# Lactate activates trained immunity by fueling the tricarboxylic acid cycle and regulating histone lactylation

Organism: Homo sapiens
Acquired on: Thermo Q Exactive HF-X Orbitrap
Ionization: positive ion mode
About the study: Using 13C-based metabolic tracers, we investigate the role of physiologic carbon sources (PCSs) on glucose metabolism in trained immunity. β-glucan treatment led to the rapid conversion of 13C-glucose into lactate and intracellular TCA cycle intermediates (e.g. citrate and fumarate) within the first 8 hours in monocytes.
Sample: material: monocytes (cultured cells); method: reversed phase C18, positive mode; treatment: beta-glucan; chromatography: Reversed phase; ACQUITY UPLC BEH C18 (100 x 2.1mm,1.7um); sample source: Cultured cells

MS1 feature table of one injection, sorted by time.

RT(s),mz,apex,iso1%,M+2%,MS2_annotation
654,784.5471,2.2e5,44,-,
655,837.5234,2.9e6,-,-,
655,736.4901,7.4e5,-,-,C41H71NO8P+
655,860.5093,2.6e5,-,-,
657,878.5667,3.2e7,58,18,PC 44:12; C52H80NO8P [M+H]+
657,900.5487,9.7e6,57,18,
657,675.5416,1.1e6,40,11,SM 32:1;O2; C37H75N2O6P [M+H]+
657,968.5365,6.5e5,59,-,
657,816.5521,4.5e5,50,-,
657,697.5237,3.6e5,41,-,
657,678.5047,3.1e5,-,-,
657,916.5238,2.4e5,59,-,
659,778.5359,1.3e7,50,-,PC 36:6; C44H76NO8P [M+H]+
659,762.5047,5.7e6,47,12,
659,800.5184,3.4e6,46,-,C44H76NNaO8P+
659,784.4866,1.5e6,48,-,
659,920.5625,1.0e6,52,-,
659,818.5310,3.7e5,48,-,
659,868.5051,2.3e5,41,-,
661,701.5572,6.5e6,44,10,SM 34:2;O2; C39H77N2O6P [M+H]+
661,812.5205,2.9e6,54,18,C47H75NO8P+
661,723.5394,1.7e6,45,-,C39H77N2O6P [M+Na]+
661,834.5029,9.1e5,-,-,
661,704.5204,6.3e5,42,9,PC 30:1; C38H74NO8P [M+H]+
661,894.5205,5.1e5,51,17,
661,770.5098,4.7e5,-,-,
661,824.6511,2.8e5,54,18,
662,804.5514,2.5e7,52,15,PC 38:7; C46H78NO8P [M+H]+
662,854.5662,2.3e7,55,16,PC 42:10; C50H80NO8P [M+H]+
662,826.5337,6.3e6,52,-,C46H78NNaO8P+
662,876.5486,5.6e6,58,-,
662,754.5354,2.4e6,51,-,
662,776.5181,4.9e5,-,-,
662,852.0427,1.9e5,-,-,
664,738.5051,7.1e5,40,-,C41H73NO8P+
664,738.5409,2.2e5,40,-,
665,788.5199,2.9e7,49,14,C45H75NO8P+
665,810.5024,3.5e6,51,-,
665,881.5850,1.0e6,31,-,
667,830.5659,2.6e8,53,16,
667,780.5514,6.7e6,49,-,PC 36:5; C44H78NO8P [M+H]+
667,730.5362,3.5e6,44,12,PC 32:2; C40H76NO8P [M+H]+
667,831.5319,1.5e6,-,-,
667,857.5264,1.2e6,101,-,
667,930.4936,4.9e5,49,73,
667,720.4947,3.4e5,-,-,C41H71NO7P+
667,752.5173,2.6e5,53,-,
667,914.5219,2.4e5,43,-,
667,836.5045,2.3e5,-,-,
669,852.5472,2.7e7,56,-,
669,830.5196,1.7e6,62,-,
669,830.6130,1.1e6,-,-,
669,920.5365,8.0e5,63,14,
669,868.5223,7.6e5,50,15,
669,849.5385,6.3e5,124,-,
669,853.0478,5.7e5,25,-,
669,830.5062,4.3e5,59,-,
669,828.9429,3.7e5,-,-,
669,842.0527,3.6e5,-,-,
669,750.5026,2.7e5,54,-,
669,714.5052,2.0e5,-,-,
671,764.5199,6.3e6,47,12,
671,689.5570,1.6e6,37,-,
671,786.5027,7.4e5,-,-,
672,792.5518,1.2e7,48,12,C45H79NO8P+
672,756.5513,1.0e7,47,12,PC 34:3; C42H78NO8P [M+H]+
672,814.5343,1.7e6,52,12,
672,778.5337,1.2e6,47,-,C42H78NO8P [M+Na]+
672,787.6669,1.2e6,46,11,
672,776.5201,8.4e5,48,-,C44H75NO8P+
672,746.5106,5.4e5,47,-,
672,643.2837,4.6e5,29,-,
672,824.5778,4.1e5,54,-,
672,795.6270,3.7e5,-,-,
674,806.5666,9.1e7,50,15,PC 38:6; C46H80NO8P [M+H]+
674,828.5489,1.2e7,53,-,
674,684.2006,4.8e6,60,43,
674,848.5769,8.5e5,50,-,C48H82NO9P [M+H]+
674,788.5570,5.9e5,49,-,
674,896.5364,5.7e5,51,-,
674,719.5678,5.0e5,44,-,
674,829.0502,3.2e5,-,-,
674,845.5253,2.8e5,60,-,
674,844.5216,2.8e5,-,-,
674,834.0280,2.5e5,104,-,
676,740.5208,1.9e6,46,12,PE 36:4; C41H74NO8P [M+H]+
676,896.5622,1.5e6,54,16,
676,764.5562,8.8e5,43,13,PC O-36:6; C44H78NO7P [M+H]+
676,840.5475,5.9e5,57,15,
676,762.5030,3.5e5,-,-,
676,918.5448,3.1e5,51,-,
676,822.5988,2.4e5,59,-,
676,718.5365,1.9e5,38,-,
677,856.5821,4.7e6,55,18,PC 42:9; C50H82NO8P [M+H]+
677,813.6817,4.0e6,52,13,SM 42:2;O2; C47H93N2O6P [M+H]+
677,818.5668,3.8e6,53,14,C47H81NO8P+
677,768.5518,3.4e6,47,12,
677,878.5648,6.4e5,55,-,
677,835.6637,5.1e5,43,14,C47H93N2NaO6P+
677,812.6530,4.7e5,54,-,
677,892.5677,3.2e5,-,-,
677,817.6084,2.8e5,-,-,
677,796.6306,2.4e5,29,-,
679,782.5665,5.8e7,48,14,
679,832.5824,1.4e7,55,16,PC 40:7; C48H82NO8P [M+H]+
679,772.5256,1.1e7,51,14,C45H75NO7P+
679,804.5492,8.3e6,49,-,
679,854.5642,2.0e6,54,-,C48H82NO8P [M+Na]+
679,794.5072,1.8e6,52,-,C45H74NNaO7P+
679,922.5781,1.1e6,57,21,
679,790.5716,8.6e5,47,13,C46H81NO7P+
679,816.6451,8.5e5,53,16,PC 38:1; C46H90NO8P [M+H]+
679,872.5361,4.9e5,47,-,
679,820.5231,2.0e5,82,-,
681,814.5719,5.8e6,53,15,
681,836.5538,7.7e5,-,-,
681,734.5102,5.3e5,43,-,
681,918.5833,2.1e5,-,-,
682,764.5197,5.2e7,47,13,PE 38:6; C43H74NO8P [M+H]+
682,786.5018,4.5e6,48,-,C43H74NNaO8P+
682,744.5524,2.7e6,49,10,C41H79NO8P+
682,794.5670,2.1e6,49,-,
682,776.5567,7.0e5,49,-,C45H79NO7P+
682,740.5575,5.2e5,-,-,PC O-34:4; C42H78NO7P [M+H]+
682,882.5982,4.7e5,47,18,PC 44:10; C52H84NO8P [M+H]+
686,806.5658,3.1e8,51,14,PC 38:6; C46H80NO8P [M+H]+
686,828.5482,1.5e7,52,14,
686,703.5725,9.1e6,45,10,
686,833.5266,1.1e6,95,-,
686,706.5357,1.1e6,44,9,PC 30:0; C38H76NO8P [M+H]+
686,807.5238,9.5e5,32,-,
686,825.5394,5.3e5,101,-,
686,663.4519,5.0e5,52,-,
686,817.5538,3.5e5,122,-,
686,725.5550,2.9e5,43,-,
686,833.0290,2.8e5,-,-,
687,805.0087,2.3e5,73,21,
688,790.5358,1.8e7,51,14,C45H77NO8P+
688,812.5166,1.0e6,46,-,
688,806.5085,4.4e5,68,-,
688,825.5103,2.3e5,61,-,
690,832.5820,5.4e7,53,15,PC 40:7; C48H82NO8P [M+H]+
690,740.5204,3.3e6,46,14,PE 36:4; C41H74NO8P [M+H]+
690,770.5664,2.6e5,47,-,C43H81NO8P+
690,846.5354,2.1e5,-,-,
692,732.5516,4.6e6,44,10,
692,854.5635,3.5e6,57,15,C48H82NO8P [M+Na]+
692,729.5885,9.4e5,50,11,SM 36:2;O2; C41H81N2O6P [M+H]+
692,778.5727,3.6e5,56,-,
692,754.5326,3.4e5,40,-,
692,643.2836,3.2e5,-,-,
693,782.5659,1.2e8,48,13,
693,804.5482,1.2e7,50,-,
693,809.5274,5.0e5,85,-,
693,801.5400,3.5e5,38,-,
695,766.5358,5.5e6,45,12,
695,788.5165,4.2e5,52,-,C43H76NNaO8P+
695,872.5354,4.1e5,57,-,
695,820.5223,3.4e5,61,33,
695,816.5499,3.2e5,-,-,
696,716.5203,1.4e6,41,-,PE 34:2; C39H74NO8P [M+H]+
698,808.5820,4.6e7,52,14,
698,748.5250,2.6e7,47,12,
698,830.5646,3.3e6,52,-,
698,770.5066,2.1e6,45,14,
698,858.5974,1.1e6,57,18,PC 42:8; C50H84NO8P [M+H]+
699,758.5257,6.1e5,41,-,
701,758.5662,8.7e7,46,12,PC 34:2; C42H80NO8P [M+H]+
701,780.5489,6.7e6,45,-,
701,742.5366,1.0e6,45,9,C41H77NO8P+
702,790.5714,6.1e7,50,-,PC O-38:7; C46H80NO7P [M+H]+
702,812.5538,5.0e6,49,-,
702,778.5356,1.1e6,47,-,PE 39:6; C44H76NO8P [M+H]+
702,758.2198,6.6e5,-,-,
702,759.2190,5.2e5,71,36,
704,774.5407,2.1e7,49,14,C45H77NO7P+
704,796.5224,2.1e6,52,15,C45H76NNaO7P+
704,705.5886,1.0e6,46,9,SM 34:0;O2; C39H81N2O6P [M+H]+
705,784.5822,4.9e7,49,13,
705,820.5824,1.1e7,52,14,C47H83NO8P+
705,806.5651,6.2e6,49,-,
705,842.5638,1.0e6,48,13,
705,717.5888,5.2e5,56,-,SM 35:1;O2; C40H81N2O6P [M+H]+
707,816.5877,1.6e7,53,-,PC O-40:8; C48H82NO7P [M+H]+
707,724.5256,7.5e6,47,11,C41H75NO7P+
707,838.5688,1.6e6,54,-,
707,766.5366,1.4e6,52,-,
707,720.5519,1.3e6,39,9,PC 31:0; C39H78NO8P [M+H]+
707,746.5082,9.9e5,45,-,C41H74NNaO7P+
709,846.5977,7.7e5,53,15,
709,754.5357,4.1e5,42,-,
710,808.5825,2.2e7,52,-,
710,766.5720,2.1e7,49,-,PC O-36:5; C44H80NO7P [M+H]+
710,830.5649,2.6e6,51,-,
710,788.5546,2.1e6,48,-,
710,924.5940,1.2e6,55,16,
711,746.5680,2.2e6,44,13,
711,769.5814,5.1e5,12,-,
711,792.6201,2.8e5,55,-,
711,792.6303,2.8e5,58,-,
